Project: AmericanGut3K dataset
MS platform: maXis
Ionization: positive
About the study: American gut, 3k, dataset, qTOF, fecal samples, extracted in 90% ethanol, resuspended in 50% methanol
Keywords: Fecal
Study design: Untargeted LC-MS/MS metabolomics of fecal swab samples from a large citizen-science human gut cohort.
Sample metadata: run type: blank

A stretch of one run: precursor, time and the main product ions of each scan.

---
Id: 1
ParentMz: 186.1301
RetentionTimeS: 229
MZ: [75.0246, 93.0395, 99.0594, 113.0290, 121.0670, 127.0952, 145.1031, 162.0597, 163.0865, 163.1153, 163.9417, 164.1169, 179.9549, 180.0170, 181.1216, 182.1238, 186.1322]
ab: [75, 104, 65, 42, 60, 231, 256, 67, 134, 999, 40, 92, 52, 60, 166, 62, 181]

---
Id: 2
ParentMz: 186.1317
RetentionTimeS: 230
MZ: [75.0280, 79.0207, 83.0813, 84.9595, 89.0401, 98.9863, 99.0606, 107.0542, 114.9726, 117.9799, 118.9380, 127.0935, 128.9493, 141.9530, 143.0894, 145.1025, 146.1067, 152.0031, 159.0038, 163.0329, 163.0876, 163.1158, 181.0146, 181.1258, 181.9511, 182.9833, 186.1324]
ab: [60, 99, 49, 45, 73, 32, 39, 41, 41, 58, 45, 109, 52, 51, 32, 339, 176, 60, 56, 34, 43, 999, 47, 386, 37, 51, 122]

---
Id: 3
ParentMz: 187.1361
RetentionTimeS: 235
MZ: [75.0271, 84.9572, 86.0947, 107.0516, 109.0534, 127.0953, 129.9704, 145.1044, 145.9391, 159.0069, 163.1160, 163.9360, 164.1145, 165.0688, 181.1310, 187.1332]
ab: [100, 59, 56, 61, 41, 96, 54, 239, 48, 152, 999, 48, 128, 70, 59, 50]

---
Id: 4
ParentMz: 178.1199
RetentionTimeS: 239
MZ: [91.0533, 118.9947, 119.0508, 135.9449, 149.0147, 159.0112, 166.9456, 172.9548, 172.9801, 178.1230]
ab: [144, 73, 149, 56, 76, 101, 73, 79, 101, 999]

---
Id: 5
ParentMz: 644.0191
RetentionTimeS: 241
MZ: [193.2159, 212.9100, 300.9361, 313.2058, 377.0046, 390.7768, 391.2292, 395.9952, 402.1425, 447.9496, 481.0756, 484.3152, 498.7415, 513.9728, 521.0761, 533.9813, 555.2897, 562.0704, 575.1425, 582.0040, 602.0361, 638.9836, 640.9968, 641.5075, 642.2172, 644.0115]
ab: [107, 60, 66, 57, 66, 57, 91, 88, 50, 60, 66, 82, 82, 66, 57, 50, 63, 97, 63, 57, 198, 60, 110, 88, 60, 999]

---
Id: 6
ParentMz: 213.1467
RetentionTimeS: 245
MZ: [82.0657, 84.9584, 117.9458, 131.9311, 143.9953, 153.0101, 170.0652, 172.9563, 173.9477, 176.9786, 179.0178, 188.9226, 191.0898, 194.1185, 195.1210, 199.1002, 213.1466]
ab: [62, 73, 64, 67, 59, 108, 123, 88, 59, 88, 70, 53, 111, 47, 179, 70, 999]

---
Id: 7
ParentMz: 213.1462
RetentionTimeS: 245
MZ: [111.0774, 141.0018, 144.0031, 169.1338, 170.1023, 204.8645, 213.1472]
ab: [52, 64, 76, 61, 54, 47, 999]

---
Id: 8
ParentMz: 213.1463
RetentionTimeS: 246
MZ: [90.9743, 116.1105, 121.0938, 126.0437, 131.9301, 149.1323, 156.9836, 171.1297, 189.0365, 195.1309, 196.1325, 204.1108, 213.1460]
ab: [74, 64, 80, 84, 80, 87, 58, 119, 67, 112, 96, 116, 999]

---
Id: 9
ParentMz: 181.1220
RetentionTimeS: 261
MZ: [95.0877, 121.0615, 139.9570, 141.9589, 159.9605, 163.0717, 163.1133, 164.1049, 165.1066, 166.0461, 181.1200]
ab: [60, 67, 57, 80, 44, 88, 127, 62, 57, 52, 999]

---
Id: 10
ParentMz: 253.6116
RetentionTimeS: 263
MZ: [101.0935, 125.1064, 128.0269, 139.0076, 142.1323, 153.0220, 154.0293, 155.0200, 167.1284, 170.0476, 171.0483, 172.0439, 173.0444, 177.0803, 177.1025, 178.0201, 178.0998, 184.1581, 185.1574, 195.0430]
ab: [220, 189, 64, 36, 42, 454, 40, 46, 33, 999, 43, 291, 31, 34, 640, 44, 165, 183, 41, 51]

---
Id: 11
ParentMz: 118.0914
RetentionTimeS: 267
MZ: [81.9564, 91.0523]
ab: [823, 999]

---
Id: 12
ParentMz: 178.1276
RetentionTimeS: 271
MZ: [76.9269, 91.0545, 114.9694, 119.0494, 135.0187, 159.0073, 161.0858]
ab: [259, 296, 197, 999, 469, 259, 308]

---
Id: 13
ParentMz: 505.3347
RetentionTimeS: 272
MZ: [97.9924, 170.0532, 176.1290, 201.1824, 215.1247, 220.0450, 241.0080, 242.9366, 243.9459, 245.1428, 302.9208, 319.1319, 329.1702, 336.1736, 339.1548, 353.1898, 355.2013, 365.0189, 406.9314, 420.8156, 422.8029, 442.0008, 463.9910, 466.1844, 484.6927, 489.1998, 502.5783, 505.3336]
ab: [71, 119, 44, 53, 49, 44, 34, 55, 53, 40, 40, 67, 40, 89, 47, 51, 63, 36, 40, 44, 36, 61, 44, 40, 61, 69, 57, 999]

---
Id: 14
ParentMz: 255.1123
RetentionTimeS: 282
MZ: [83.0854, 101.0940, 125.0856, 125.1078, 128.0042, 128.0250, 130.0202, 139.0338, 143.1406, 153.0210, 155.0188, 165.1112, 167.1265, 168.1332, 169.0865, 170.0475, 172.0447, 173.0515, 177.0983, 178.0240, 178.0988, 179.0234, 184.1605, 185.1597, 188.9291, 196.0477, 201.1906, 253.1121]
ab: [45, 386, 52, 248, 45, 153, 55, 61, 91, 440, 385, 48, 66, 48, 46, 999, 563, 45, 431, 96, 438, 89, 331, 105, 52, 50, 59, 68]

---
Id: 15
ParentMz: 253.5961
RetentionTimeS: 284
MZ: [101.0943, 125.1083, 126.0107, 128.0257, 130.0192, 142.1349, 153.0208, 154.0224, 155.0175, 159.1612, 167.1288, 170.0481, 171.0511, 172.0456, 173.0488, 177.1029, 178.0167, 178.1017, 184.1562, 209.1428]
ab: [214, 115, 53, 61, 39, 125, 427, 37, 114, 37, 113, 999, 173, 332, 52, 786, 69, 199, 248, 46]

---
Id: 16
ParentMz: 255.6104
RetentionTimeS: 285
MZ: [101.0955, 111.0402, 125.1053, 126.0084, 128.0100, 128.0258, 129.0280, 130.0237, 142.1430, 153.0201, 154.0261, 155.0170, 168.1309, 170.0477, 171.0514, 172.0453, 177.1034, 178.0142, 178.1012, 179.0145, 184.1533, 185.1617, 193.0194, 197.1124, 209.1579, 229.9556, 239.1492, 254.1081]
ab: [351, 61, 198, 94, 54, 69, 52, 148, 73, 288, 136, 370, 102, 548, 132, 708, 253, 54, 583, 56, 92, 142, 52, 54, 90, 54, 73, 999]

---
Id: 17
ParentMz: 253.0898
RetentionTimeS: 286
MZ: [100.1117, 101.0480, 101.0951, 125.1058, 128.0271, 130.0267, 142.1367, 143.1351, 153.0213, 154.0242, 155.0182, 155.8573, 159.1617, 167.1289, 168.8044, 170.0019, 170.0475, 171.0504, 172.0446, 173.0523, 177.1024, 178.1012, 181.0223, 184.1555, 195.0428, 209.1532, 210.1532, 214.2188]
ab: [42, 35, 210, 192, 170, 87, 153, 38, 748, 73, 292, 35, 43, 99, 35, 46, 999, 96, 347, 40, 874, 180, 36, 403, 66, 53, 54, 35]

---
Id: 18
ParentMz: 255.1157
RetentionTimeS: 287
MZ: [101.0944, 121.0312, 125.1052, 126.0122, 126.0978, 128.0262, 130.0220, 142.1391, 153.0230, 154.9456, 155.0187, 165.9042, 167.1289, 170.0485, 171.0490, 172.0444, 173.0476, 177.1037, 178.0136, 178.1033, 184.1545, 185.1586, 197.0413, 200.1066, 209.1480, 245.0971, 251.0873, 255.1130]
ab: [563, 43, 151, 83, 43, 89, 146, 80, 310, 44, 250, 72, 137, 999, 177, 665, 202, 492, 65, 457, 347, 95, 78, 47, 75, 71, 58, 270]

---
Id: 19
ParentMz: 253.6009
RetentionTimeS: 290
MZ: [80.0801, 101.0930, 125.1053, 126.0111, 128.0254, 130.0243, 139.0056, 142.1362, 153.0203, 155.0181, 156.0205, 159.1599, 167.1319, 170.0472, 172.0451, 177.1023, 178.1018, 184.1567, 185.1573, 195.0430, 197.0378, 201.1823, 209.1574]
ab: [32, 258, 149, 65, 145, 42, 35, 120, 462, 95, 30, 46, 37, 999, 282, 564, 94, 186, 95, 42, 37, 32, 50]

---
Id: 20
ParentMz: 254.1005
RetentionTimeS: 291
MZ: [91.0550, 98.0943, 100.1130, 101.0953, 125.1076, 128.0071, 128.0258, 130.0225, 142.1322, 153.0217, 154.0233, 155.0199, 156.0216, 167.1307, 170.0472, 171.0498, 172.0445, 173.0400, 177.1026, 177.1671, 178.0148, 178.1006, 184.1540, 185.1596, 195.0423, 201.1791, 244.0302, 245.0894]
ab: [34, 30, 31, 471, 275, 51, 112, 68, 114, 695, 78, 247, 86, 96, 999, 144, 305, 43, 721, 30, 36, 220, 258, 33, 85, 44, 34, 39]

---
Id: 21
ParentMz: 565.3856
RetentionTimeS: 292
MZ: [253.1141, 563.3770, 565.3865]
ab: [45, 999, 115]

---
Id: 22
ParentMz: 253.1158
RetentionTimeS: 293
MZ: [83.0870, 101.0941, 125.1062, 126.0092, 128.0079, 128.0259, 142.1338, 153.0216, 155.0176, 167.1261, 170.0485, 171.0524, 172.0447, 177.1023, 178.0988, 184.1555, 195.0417, 197.0422]
ab: [43, 199, 106, 43, 32, 55, 51, 627, 181, 51, 999, 110, 383, 991, 197, 245, 94, 49]

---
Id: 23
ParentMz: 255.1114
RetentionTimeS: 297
MZ: [100.1085, 101.0953, 125.1087, 126.1107, 128.0247, 130.0264, 141.0042, 142.1298, 153.0191, 154.0277, 155.0193, 159.1600, 165.1175, 167.0582, 170.0477, 171.0540, 172.0448, 173.0472, 177.1021, 178.1031, 184.1584, 185.1312, 185.1570, 195.0416, 197.0365, 201.1799, 253.1123, 255.1090]
ab: [57, 370, 321, 136, 168, 175, 87, 184, 391, 112, 519, 96, 50, 74, 999, 193, 618, 131, 506, 629, 349, 48, 89, 142, 85, 57, 74, 445]

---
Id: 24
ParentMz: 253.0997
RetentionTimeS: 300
MZ: [96.0813, 101.0948, 125.1061, 128.0047, 128.0268, 142.1334, 153.0216, 154.0268, 155.0185, 156.0219, 159.1638, 167.1308, 170.0474, 171.0510, 172.0462, 177.1017, 178.0999, 184.1571, 195.0104, 195.0425, 197.0397, 209.1503]
ab: [31, 201, 191, 43, 192, 114, 499, 39, 203, 59, 55, 60, 999, 80, 241, 791, 116, 270, 53, 70, 53, 54]

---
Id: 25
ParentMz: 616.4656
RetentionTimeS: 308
MZ: [183.9568, 186.9613, 206.9683, 212.9128, 227.9242, 229.9221, 243.9433, 245.9426, 246.9200, 247.9345, 267.9410, 269.9348, 274.9319, 287.9489, 290.9295, 329.9582, 331.9485, 351.9544, 352.9521, 353.9547, 393.9747, 413.9806, 415.9780, 475.9895, 477.9869, 540.0089, 558.0089, 616.4673]
ab: [330, 379, 413, 630, 571, 285, 655, 340, 900, 871, 738, 389, 664, 344, 453, 374, 999, 443, 285, 335, 423, 320, 497, 399, 468, 409, 374, 546]

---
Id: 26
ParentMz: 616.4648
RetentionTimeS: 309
MZ: [117.0929, 175.1317, 206.9663, 227.9241, 227.9903, 229.9882, 243.9416, 247.9391, 254.9284, 267.8702, 267.9411, 269.9347, 271.9289, 274.9370, 287.9484, 288.9315, 289.9449, 309.9501, 311.9436, 331.9557, 351.9580, 393.9724, 413.9711, 477.9880, 540.0005, 558.0231, 599.4313, 616.4681]
ab: [293, 428, 330, 251, 283, 311, 483, 428, 265, 242, 730, 441, 242, 349, 613, 288, 358, 251, 362, 288, 265, 335, 311, 437, 627, 251, 404, 999]

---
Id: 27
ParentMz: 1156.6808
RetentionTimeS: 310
MZ: [212.1638, 213.1482, 214.0827, 253.1429, 254.1692, 277.2368, 339.1604, 407.2282, 409.9264, 425.2525, 431.8328, 443.2431, 488.2142, 488.2542, 538.3082, 539.3298, 545.0681, 602.0851, 652.3901, 669.3854, 781.0634, 807.5787, 939.4398, 945.5310, 948.5535, 982.3380, 1070.9067, 1156.6971]
ab: [106, 134, 96, 100, 96, 96, 96, 89, 89, 203, 144, 165, 93, 96, 285, 185, 124, 89, 96, 93, 93, 110, 120, 216, 113, 89, 89, 999]

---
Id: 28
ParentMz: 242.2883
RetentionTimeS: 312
MZ: [74.9208, 85.1004, 95.0140, 110.0799, 149.0943, 179.0689, 197.1890, 200.1165, 205.1558, 205.8928]
ab: [444, 999, 814, 388, 444, 444, 573, 610, 407, 314]

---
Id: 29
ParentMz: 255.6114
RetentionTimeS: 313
MZ: [75.0436, 79.0555, 101.0951, 125.1096, 128.0264, 130.0230, 138.0590, 142.1337, 153.0220, 154.0253, 155.0184, 156.0224, 167.1271, 170.0473, 171.0464, 171.1191, 172.0454, 173.0504, 177.1000, 178.1005, 184.1566, 195.1044, 197.0416, 202.1207, 221.1507, 253.1078, 254.0641, 254.1084]
ab: [64, 71, 209, 433, 302, 97, 78, 178, 271, 74, 568, 138, 83, 549, 119, 83, 495, 107, 409, 488, 176, 83, 245, 90, 78, 143, 74, 999]

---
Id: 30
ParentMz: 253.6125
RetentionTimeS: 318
MZ: [98.0963, 101.0927, 125.1066, 128.0231, 130.0236, 139.0055, 142.1343, 153.0212, 154.0216, 155.0182, 167.1286, 170.0477, 171.0487, 172.0451, 177.1024, 178.0991, 184.1550, 185.1609, 195.0386, 197.0405, 201.1829, 245.1002]
ab: [31, 156, 178, 82, 66, 39, 50, 557, 46, 41, 106, 999, 75, 309, 844, 282, 271, 37, 37, 33, 41, 34]

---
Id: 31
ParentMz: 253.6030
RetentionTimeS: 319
MZ: [84.0670, 101.0942, 125.1081, 126.0115, 126.1139, 128.0079, 128.0265, 130.0205, 142.1336, 153.0215, 155.0161, 163.0762, 166.8317, 167.1306, 170.0474, 172.0139, 172.0450, 177.1024, 178.0207, 178.0996, 184.1569, 195.0452, 197.0402, 201.1809, 209.1618, 223.8112]
ab: [30, 264, 174, 34, 38, 58, 103, 44, 180, 535, 143, 33, 30, 57, 999, 45, 261, 806, 74, 261, 224, 53, 34, 55, 36, 39]

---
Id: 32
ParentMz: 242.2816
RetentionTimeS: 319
MZ: [146.1196, 174.0040, 182.9572, 185.0566, 205.1918, 225.2044, 225.8922, 242.2844]
ab: [115, 95, 51, 67, 54, 73, 64, 999]

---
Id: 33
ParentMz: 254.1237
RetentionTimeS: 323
MZ: [98.0950, 101.0949, 102.9563, 125.1076, 126.0071, 128.0253, 130.0214, 142.1343, 153.0200, 154.9467, 155.0213, 167.1314, 170.0480, 171.0461, 172.0448, 177.0479, 177.1017, 178.1015, 180.0147, 184.1550, 185.1615, 195.0439]
ab: [46, 152, 42, 323, 56, 117, 32, 126, 399, 31, 115, 225, 999, 41, 361, 31, 530, 103, 32, 325, 34, 60]

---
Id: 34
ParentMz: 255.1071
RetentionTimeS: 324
MZ: [93.0588, 96.0789, 98.0946, 101.0948, 125.1061, 126.0057, 128.0269, 153.0206, 155.0166, 156.0241, 159.1594, 160.1089, 167.1319, 170.0481, 171.0508, 171.9724, 172.0451, 177.1031, 178.1004, 179.1037, 180.1274, 184.1590, 197.0413, 209.1526, 227.0599, 237.0655, 245.0928, 255.1065]
ab: [57, 57, 66, 287, 240, 55, 119, 866, 295, 76, 119, 80, 53, 796, 250, 90, 999, 447, 402, 47, 105, 343, 57, 49, 57, 49, 57, 244]

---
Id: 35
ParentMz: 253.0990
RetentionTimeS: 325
MZ: [93.0831, 101.0941, 108.0802, 122.0178, 125.1064, 128.0249, 130.0244, 131.0024, 136.0645, 142.1271, 153.0217, 154.0248, 155.0195, 167.1292, 170.0486, 172.0433, 173.0514, 177.0505, 177.0761, 177.1016, 178.0165, 178.1026, 184.0266, 184.1553, 185.1555, 195.0483, 201.1822, 231.1288]
ab: [40, 205, 36, 48, 252, 150, 60, 39, 40, 66, 421, 41, 130, 59, 999, 246, 65, 40, 77, 711, 47, 262, 36, 265, 40, 76, 40, 43]

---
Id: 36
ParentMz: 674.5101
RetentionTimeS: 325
MZ: [117.0947, 131.0719, 175.0371, 175.1317, 182.9697, 184.0660, 192.8972, 228.9774, 268.9033, 288.9797, 297.8715, 313.2024, 327.2220, 336.0185, 352.9795, 368.0309, 501.8712, 536.1616, 613.0483, 618.6567, 653.9660, 656.1263, 657.4833, 658.4858, 674.5110]
ab: [235, 168, 185, 210, 201, 277, 151, 193, 201, 218, 269, 260, 235, 201, 252, 201, 260, 201, 319, 218, 193, 218, 302, 160, 999]

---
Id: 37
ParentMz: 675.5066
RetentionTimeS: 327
MZ: [97.9877, 115.0761, 117.0878, 169.1376, 174.9947, 175.2225, 184.0766, 187.0843, 210.0356, 251.0307, 291.2129, 335.1755, 365.0409, 390.8941, 432.4321, 473.0689, 511.1407, 558.6435, 582.0291, 591.0624, 619.0634, 625.5639, 627.1073, 653.0387, 656.3466, 657.4900, 658.4605, 673.2353]
ab: [714, 970, 800, 628, 600, 485, 571, 970, 657, 571, 999, 857, 857, 600, 571, 685, 657, 742, 685, 542, 542, 514, 628, 657, 828, 542, 685, 571]

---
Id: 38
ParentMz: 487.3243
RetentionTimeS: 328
MZ: [115.0717, 131.0823, 140.0828, 159.1941, 190.1257, 220.2018, 221.9266, 272.1206, 295.2162, 316.1295, 333.0610, 341.0363, 367.2484, 369.2258, 383.1569, 401.1710, 420.7809, 421.2173, 428.1658, 439.0784, 442.2070, 445.2721, 452.9662, 454.5562, 465.0687, 483.1401, 485.4499, 487.3275]
ab: [78, 87, 78, 90, 75, 75, 59, 78, 50, 68, 112, 96, 59, 81, 140, 53, 93, 81, 78, 62, 50, 72, 81, 84, 93, 53, 53, 999]

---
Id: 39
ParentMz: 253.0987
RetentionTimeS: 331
MZ: [81.0302, 98.0967, 101.0947, 117.9990, 118.0534, 125.1060, 128.0261, 130.0187, 134.0703, 141.1299, 142.1336, 143.1396, 153.0209, 155.0188, 159.1626, 167.1297, 170.0483, 171.0486, 172.0457, 177.1020, 178.0126, 178.0993, 184.1541, 195.0433, 234.9072]
ab: [33, 39, 326, 34, 42, 153, 277, 34, 30, 31, 192, 68, 333, 89, 63, 69, 999, 108, 295, 607, 66, 90, 225, 62, 31]

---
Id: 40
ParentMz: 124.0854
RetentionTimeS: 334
MZ: [91.9559, 113.9613, 124.0865]
ab: [48, 48, 999]

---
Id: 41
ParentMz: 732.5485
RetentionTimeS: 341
MZ: [89.0584, 117.0880, 185.0995, 233.1749, 286.8852, 291.2110, 292.2237, 425.3175, 437.2245, 465.3369, 477.3072, 483.3636, 507.2483, 525.1627, 567.8090, 577.8607, 597.3292, 603.4088, 625.1703, 644.9828, 692.2061, 693.9940, 699.8949, 710.9500, 715.5129, 717.1783, 720.3777, 732.5508]
ab: [114, 180, 83, 86, 104, 83, 73, 80, 59, 156, 73, 128, 76, 83, 80, 55, 66, 55, 55, 73, 83, 59, 59, 62, 270, 73, 83, 999]

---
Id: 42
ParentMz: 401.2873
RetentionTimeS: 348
MZ: [125.0251, 143.0841, 152.0685, 165.1387, 182.0986, 201.0956, 220.1836, 277.1463, 293.9701, 297.1791, 355.1919, 356.9786, 358.1850, 358.9483, 358.9927, 366.9875, 367.9983, 369.2740, 376.1449, 376.9940, 381.2453, 381.3940, 381.8643, 383.2970, 395.1513, 399.2551, 399.3212, 401.2890]
ab: [69, 80, 104, 111, 111, 76, 83, 100, 93, 69, 107, 124, 111, 83, 73, 97, 256, 86, 69, 138, 114, 121, 73, 73, 80, 86, 93, 999]

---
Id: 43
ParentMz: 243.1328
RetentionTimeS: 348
MZ: [168.9227, 196.0832]
ab: [999, 908]

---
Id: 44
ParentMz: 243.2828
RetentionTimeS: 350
MZ: [149.1334, 168.9809, 187.0848, 200.9909, 202.9317, 225.1376, 225.1840, 229.1009]
ab: [961, 922, 961, 769, 615, 884, 961, 999]

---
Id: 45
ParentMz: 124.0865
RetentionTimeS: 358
MZ: [114.9628, 124.0863]
ab: [41, 999]

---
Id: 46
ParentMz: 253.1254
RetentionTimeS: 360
MZ: [93.0590, 101.0950, 108.0826, 114.0971, 125.1057, 128.0278, 139.0043, 142.1328, 151.0058, 153.0225, 154.0215, 155.0182, 167.1304, 170.0458, 171.0476, 172.0440, 172.0723, 177.1028, 178.0997, 183.0681, 184.1558, 185.1607, 191.0811, 195.0446, 196.0365, 197.0363, 201.1768, 209.1493]
ab: [72, 100, 65, 86, 262, 345, 72, 107, 117, 572, 76, 276, 272, 999, 114, 537, 128, 558, 248, 93, 379, 97, 103, 72, 86, 55, 100, 62]

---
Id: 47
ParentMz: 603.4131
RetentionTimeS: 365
MZ: [107.9599, 154.9440, 220.9414, 250.9928, 266.2835, 313.7596, 406.1198, 486.0011, 524.1167, 571.3287, 593.2139, 600.4456, 603.4125]
ab: [82, 56, 59, 72, 69, 69, 122, 85, 76, 53, 85, 76, 999]

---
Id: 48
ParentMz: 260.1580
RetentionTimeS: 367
MZ: [80.9487, 189.1182, 197.1324, 215.0987, 223.0449, 241.1299, 258.2790]
ab: [874, 999, 624, 811, 936, 655, 655]

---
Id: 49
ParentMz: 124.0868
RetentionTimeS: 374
MZ: [113.9607, 124.0864]
ab: [42, 999]

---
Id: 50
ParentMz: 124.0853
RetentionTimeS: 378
MZ: [99.9474, 107.0568, 124.0879]
ab: [157, 39, 999]

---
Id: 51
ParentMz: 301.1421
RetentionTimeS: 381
MZ: [140.9562, 141.1242, 155.0434, 167.9448, 172.1359, 179.1793, 205.1696, 219.0264, 224.0441, 237.8637, 245.0791, 254.2841, 256.0678, 271.1472, 282.2769, 283.2809, 297.0540, 299.1692, 299.3526, 301.1433]
ab: [105, 81, 64, 71, 119, 129, 61, 68, 75, 75, 54, 91, 129, 75, 274, 81, 95, 68, 61, 999]
